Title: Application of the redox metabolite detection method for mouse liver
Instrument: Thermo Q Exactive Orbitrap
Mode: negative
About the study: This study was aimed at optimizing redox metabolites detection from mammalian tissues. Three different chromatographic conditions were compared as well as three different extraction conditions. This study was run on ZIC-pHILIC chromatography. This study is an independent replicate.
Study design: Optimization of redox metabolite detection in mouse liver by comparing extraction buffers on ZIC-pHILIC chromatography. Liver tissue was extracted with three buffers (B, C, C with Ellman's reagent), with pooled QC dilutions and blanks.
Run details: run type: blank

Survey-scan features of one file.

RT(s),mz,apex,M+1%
593,242.221,2.2e4,-
593,450.818,2.1e4,-
593,207.139,2.1e4,-
593,297.244,1.9e4,-
593,116.072,1.9e4,-
593,123.009,1.8e4,-
593,212.075,1.8e4,-
593,94.978,1.8e4,-
593,500.815,1.7e4,-
593,109.029,1.7e4,-
593,167.072,1.6e4,-
593,460.331,1.2e4,-
593,247.170,1.1e4,-
593,126.092,1.1e4,-
593,299.914,1.1e4,-
595,162.093,2.3e4,-
595,368.872,2.0e4,-
595,143.035,1.9e4,-
595,313.165,1.9e4,-
595,123.045,1.8e4,-
595,116.929,1.8e4,-
595,254.907,1.5e4,-
595,236.105,1.3e4,-
595,144.067,1.3e4,-
595,107.934,1.3e4,-
595,123.020,1.2e4,-
596,297.886,1.3e4,-
596,275.936,1.2e4,-
598,428.827,2.5e4,-
598,164.940,2.1e4,-
598,182.010,1.9e4,-
598,227.129,1.7e4,-
598,173.118,1.7e4,-
598,412.850,1.6e4,-
598,163.077,1.6e4,-
598,197.097,1.5e4,-
598,313.079,1.5e4,-
598,130.096,1.5e4,-
598,344.878,1.4e4,-
598,297.917,1.3e4,-
599,125.097,2.3e4,-
599,97.030,1.6e4,-
599,270.252,1.5e4,-
599,124.004,1.4e4,-
599,140.036,1.4e4,-
599,506.833,1.3e4,-
601,123.056,2.0e4,-
601,183.139,1.9e4,-
601,137.987,1.5e4,-
601,251.165,1.5e4,-
601,262.153,1.5e4,-
601,312.011,1.3e4,-
601,152.989,1.3e4,-
601,254.926,1.3e4,-
601,83.050,1.1e4,-
604,172.970,2.0e4,-
604,285.878,1.6e4,-
604,247.931,1.5e4,-
604,213.150,1.5e4,-
604,468.831,1.4e4,-
604,168.013,1.3e4,-
604,526.819,1.3e4,-
606,235.954,2.1e4,-
606,134.961,1.7e4,-
606,248.927,1.7e4,-
606,214.934,1.6e4,-
606,348.883,1.6e4,-
606,213.113,1.1e4,-
608,358.881,2.0e4,-
608,166.015,1.6e4,-
608,159.973,1.5e4,-
608,341.869,1.4e4,-
608,224.948,1.1e4,-
610,410.826,2.3e4,-
610,310.902,2.2e4,-
610,337.206,2.0e4,-
610,182.956,2.0e4,-
610,119.050,1.9e4,-
610,207.012,1.7e4,-
610,321.896,1.3e4,-
610,166.066,1.3e4,-
612,223.077,2.1e4,-
612,197.958,1.9e4,-
612,170.997,1.8e4,-
612,269.212,1.8e4,-
612,149.061,1.7e4,-
612,206.938,1.5e4,-
612,149.995,1.5e4,-
612,96.988,1.3e4,-
615,154.015,2.3e4,-
615,308.883,2.2e4,-
615,257.240,1.9e4,-
615,80.012,1.7e4,-
615,418.866,1.7e4,-
615,358.881,1.6e4,-
615,197.155,1.5e4,-
615,89.043,1.2e4,-
615,121.066,1.2e4,-
617,235.905,2.4e4,-
617,225.186,1.8e4,-
617,292.192,1.8e4,-
617,116.035,1.7e4,-
617,327.181,1.5e4,-
617,164.940,1.5e4,-
617,181.959,1.4e4,-
617,388.834,1.3e4,-
619,168.949,1.7e4,-
619,191.020,1.5e4,-
619,234.922,1.5e4,-
619,330.871,1.4e4,-
619,197.082,1.4e4,-
619,83.014,1.3e4,-
619,235.134,1.2e4,-
619,181.087,1.2e4,-
619,352.865,1.1e4,-
621,141.056,1.7e4,-
621,253.145,1.6e4,-
621,366.845,1.3e4,-
623,223.134,2.3e4,-
623,86.025,1.6e4,-
623,238.128,1.5e4,-
626,414.847,1.4e4,-
626,247.170,1.2e4,-
628,182.010,2.4e4,-
628,170.997,1.9e4,-
628,199.134,1.8e4,-
628,321.895,1.5e4,-
628,72.970,1.3e4,-
628,191.020,1.2e4,-
630,201.113,1.9e4,-
630,344.877,1.5e4,-
630,154.960,1.4e4,-
630,239.129,1.4e4,-
630,166.066,1.3e4,-
630,225.025,1.3e4,-
630,229.144,1.3e4,-
632,164.940,2.0e4,-
632,123.045,1.3e4,-
632,238.949,1.3e4,-
634,125.024,2.3e4,-
634,341.869,1.6e4,-
634,213.150,1.5e4,-
634,223.077,1.5e4,-
634,313.165,1.2e4,-
636,133.066,2.2e4,-
636,235.954,1.9e4,-
636,398.874,1.5e4,-
636,123.020,1.4e4,-
636,528.798,1.2e4,-
636,130.095,1.2e4,-
639,125.097,2.2e4,-
639,308.883,2.0e4,-
639,125.061,1.9e4,-
639,94.978,1.8e4,-
639,183.139,1.7e4,-
639,464.992,1.6e4,-
639,381.232,1.2e4,-
639,297.886,1.2e4,-
641,179.056,2.3e4,-
641,207.139,1.8e4,-
641,130.051,1.8e4,-
641,224.948,1.4e4,-
641,238.128,1.2e4,-
643,94.030,1.8e4,-
643,83.014,1.7e4,-
643,275.935,1.2e4,-
643,221.155,1.2e4,-
643,313.079,1.1e4,-
645,310.902,2.5e4,-
645,142.051,2.3e4,-
645,249.171,1.8e4,-
645,431.031,1.7e4,-
645,221.082,1.5e4,-
645,178.096,1.5e4,-
645,250.152,1.4e4,-
645,206.163,1.3e4,-
645,335.052,1.2e4,-
647,123.009,1.6e4,-
647,96.988,1.6e4,-
647,163.077,1.5e4,-
647,300.894,1.3e4,-
647,299.913,1.1e4,-
650,132.868,2.3e4,-
650,233.191,2.1e4,-
650,291.160,2.0e4,-
650,166.023,1.9e4,-
650,464.991,1.7e4,-
650,137.987,1.6e4,-
650,315.058,1.3e4,-
650,348.883,1.3e4,-
650,254.907,1.2e4,-
650,236.105,1.2e4,-
652,155.947,2.4e4,-
652,158.976,2.2e4,-
652,251.165,1.6e4,-
652,207.012,1.3e4,-
654,353.201,2.4e4,-
654,167.038,2.1e4,-
654,139.015,2.0e4,-
654,327.180,1.9e4,-
